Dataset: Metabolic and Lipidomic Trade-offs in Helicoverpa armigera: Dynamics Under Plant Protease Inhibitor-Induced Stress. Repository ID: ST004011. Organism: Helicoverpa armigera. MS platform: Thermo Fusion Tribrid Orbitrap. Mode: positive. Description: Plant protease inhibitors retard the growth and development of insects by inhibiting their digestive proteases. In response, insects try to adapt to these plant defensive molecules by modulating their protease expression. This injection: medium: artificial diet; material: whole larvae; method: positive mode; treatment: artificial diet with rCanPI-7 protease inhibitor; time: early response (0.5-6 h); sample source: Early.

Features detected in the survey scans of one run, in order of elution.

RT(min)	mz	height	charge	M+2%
3.28	801.998	1.6e5	2	-
3.28	1062.669	1.6e5	2	-
3.28	828.003	1.3e5	-	-
3.28	1096.663	1.3e5	-	-
3.28	519.823	1.2e5	-	-
3.28	667.510	1.2e5	-	-
3.28	566.390	1.0e5	-	-
3.31	344.313	5.9e5	1	-
3.31	1055.646	5.9e5	2	-
3.31	1054.683	4.8e5	2	-
3.31	1035.124	3.8e5	2	-
3.31	353.350	2.7e5	-	-
3.31	1089.639	2.5e5	1	-
3.31	1042.640	2.1e5	-	-
3.31	784.985	1.9e5	-	-
3.31	1031.647	1.6e5	2	-
3.31	1052.638	1.6e5	1	-
3.31	1019.598	1.1e5	-	-
3.34	523.331	8.7e5	-	-
3.34	1044.656	8.2e5	2	-
3.34	522.316	6.6e5	1	-
3.34	1024.134	3.9e5	-	-
3.34	795.476	2.8e5	-	-
3.34	1046.160	2.5e5	-	-
3.34	997.616	2.3e5	1	-
3.34	877.695	2.3e5	-	-
3.34	1034.164	1.8e5	-	-
3.34	1168.789	1.5e5	-	-
3.34	865.658	1.0e5	-	-
3.34	1003.611	9.6e4	-	-
3.34	878.570	9.3e4	-	-
3.34	933.587	8.7e4	-	-
3.34	436.279	8.2e4	-	-
3.34	419.253	7.4e4	-	-
3.37	462.295	2.2e5	-	-
3.37	783.983	2.2e5	2	-
3.37	1013.597	1.5e5	2	-
3.37	1123.634	1.4e5	1	-
3.37	1003.567	1.2e5	-	-
3.37	522.489	1.1e5	-	-
3.37	1039.602	9.7e4	-	-
3.37	834.488	7.9e4	-	-
3.37	1113.601	7.8e4	-	-
3.37	280.653	7.3e4	-	-
3.40	1045.614	9.1e5	1	21
3.40	293.245	4.5e5	1	-
3.40	1045.659	4.4e5	-	-
3.40	981.585	3.0e5	1	-
3.40	1090.143	2.0e5	-	-
3.40	644.491	1.5e5	-	-
3.40	1031.617	9.2e4	-	-
3.40	326.339	4.2e4	-	-
3.43	794.974	2.7e5	-	-
3.43	1046.115	2.4e5	-	-
3.43	829.469	1.0e5	-	-
3.43	398.230	7.0e4	-	-
3.46	346.329	2.4e5	1	-
3.46	358.329	1.3e5	-	-
3.46	868.525	9.2e4	-	-
3.46	586.306	7.5e4	-	-
3.46	270.314	6.2e4	-	-
3.46	1135.672	5.8e4	-	-
3.46	1011.624	5.5e4	-	-
3.49	844.598	2.1e5	1	-
3.49	600.465	1.5e5	-	-
3.49	850.516	1.3e5	1	-
3.49	398.360	6.6e4	-	-
3.49	1025.549	5.5e4	-	-
3.49	848.552	4.7e4	-	-
3.49	287.312	4.1e4	-	-
3.52	312.324	5.0e5	1	-
3.52	829.537	2.0e5	-	-
3.52	870.614	1.8e5	1	-
3.52	556.438	1.8e5	-	-
3.52	845.532	9.7e4	-	-
3.52	827.521	5.7e4	-	-
3.55	444.365	8.6e5	1	-
3.55	522.376	6.0e5	-	-
3.55	344.350	3.6e5	1	-
3.55	890.617	1.5e5	1	-
3.55	456.376	7.3e4	-	-
3.55	866.510	7.0e4	-	-
3.55	843.612	6.5e4	-	-
3.55	879.573	6.4e4	-	-
3.55	259.204	6.2e4	-	-
3.55	681.311	6.1e4	-	-
3.55	353.277	5.2e4	-	-
3.55	833.669	4.7e4	-	-
3.58	331.222	1.0e6	1	4
3.58	524.268	4.3e5	-	-
3.58	954.646	2.8e5	1	28
3.58	455.283	1.6e5	1	-
3.58	354.298	1.5e5	-	-
3.58	977.631	1.4e5	-	-
3.58	449.275	1.3e5	-	-
3.58	912.599	6.7e4	-	-
3.58	523.270	6.1e4	-	-
3.58	956.563	5.8e4	-	-
3.58	423.272	5.1e4	-	-
3.58	449.266	4.3e4	-	-
3.58	649.461	4.3e4	-	-
3.61	592.257	1.8e5	-	-
3.61	826.517	1.2e5	-	-
3.61	1037.616	7.2e4	-	-
3.61	1031.696	5.7e4	-	-
3.61	394.292	4.7e4	-	-
3.64	512.412	1.9e5	1	-
3.64	347.196	1.7e5	-	-
3.64	1047.146	1.3e5	2	-
3.64	291.230	8.8e4	-	-
3.64	748.296	8.5e4	-	-
3.64	1044.587	7.4e4	-	-
3.64	654.226	6.9e4	-	-
3.64	786.975	5.9e4	-	-
3.64	526.310	5.9e4	-	-
3.64	515.317	5.1e4	-	-
3.64	964.585	5.0e4	-	-
3.64	910.634	4.9e4	-	-
3.64	525.299	4.6e4	-	-
3.64	980.616	4.1e4	1	-
3.67	337.199	3.6e5	1	-
3.67	351.178	1.4e5	-	-
3.67	368.350	1.4e5	1	-
3.67	467.276	1.2e5	1	-
3.67	602.293	9.4e4	-	-
3.67	1069.713	8.4e4	-	-
3.67	463.299	8.2e4	-	-
3.67	1054.629	8.0e4	-	-
3.67	367.402	7.0e4	-	-
3.67	489.813	6.8e4	-	-
3.67	445.285	5.7e4	-	-
3.67	1003.601	5.6e4	-	-
3.67	1007.522	5.5e4	-	-
3.67	815.502	5.2e4	-	-
3.67	599.315	4.7e4	-	-
3.70	530.344	1.0e6	1	15
3.70	570.349	6.4e5	1	7
3.70	400.376	3.6e5	-	-
3.70	468.386	2.1e5	1	-
3.70	640.392	2.0e5	1	-
3.70	516.330	1.3e5	-	-
3.70	525.272	1.0e5	-	-
3.70	991.548	7.9e4	-	-
3.70	1091.695	6.8e4	-	-
3.70	251.045	5.7e4	-	-
3.70	456.402	4.8e4	-	-
3.70	302.303	4.6e4	-	-
3.70	586.323	4.1e4	-	-
3.70	485.262	4.0e4	-	-
3.73	529.323	4.4e5	1	13
3.73	354.334	2.6e5	1	-
3.73	385.151	8.4e4	-	-
3.73	506.320	7.9e4	-	-
3.73	728.230	5.4e4	-	-
3.73	629.311	4.7e4	-	-
3.73	670.279	4.1e4	-	-
3.76	330.298	1.3e5	1	-
3.76	525.239	9.3e4	-	-
3.76	320.285	5.7e4	-	-
3.76	816.282	4.0e4	-	-
3.79	842.583	4.4e5	1	-
3.79	424.360	1.8e5	-	-
3.79	539.368	1.0e5	1	-
3.79	660.243	8.3e4	1	-
3.79	864.565	6.3e4	1	-
3.79	311.292	4.7e4	-	-
3.82	324.287	1.0e6	1	3
3.82	532.334	4.1e5	1	8
3.82	346.269	2.8e5	1	-
3.82	695.409	5.9e4	-	-
3.82	690.453	5.0e4	1	-
3.82	583.321	4.6e4	1	-
3.82	830.583	4.6e4	-	-
3.87	452.370	1.6e5	1	-
3.87	343.220	9.8e4	-	-
3.87	380.334	8.8e4	-	-
3.87	411.207	5.8e4	-	-
3.90	363.308	8.7e4	-	-
3.90	432.402	6.9e4	1	-
3.90	372.345	6.9e4	1	-
3.90	281.246	6.4e4	-	-
3.90	479.194	4.3e4	-	-
3.93	674.435	9.9e4	1	-
3.96	480.333	4.0e5	1	8
3.96	336.309	6.0e4	1	-
3.99	368.386	5.2e4	-	-
4.02	541.331	2.1e5	1	-
4.02	536.376	1.7e5	1	-
4.02	333.144	9.0e4	1	-
4.05	414.355	5.5e5	1	5
4.05	526.407	3.4e5	1	6
4.05	357.297	6.6e4	1	-
4.05	554.401	6.3e4	1	-
4.05	311.162	5.6e4	-	-
4.11	376.316	4.0e5	1	-
4.11	336.324	2.3e5	1	-
4.11	392.290	4.8e4	-	-
4.14	429.439	8.0e4	1	-
4.14	335.253	7.5e4	1	-
4.14	400.165	5.4e4	1	-
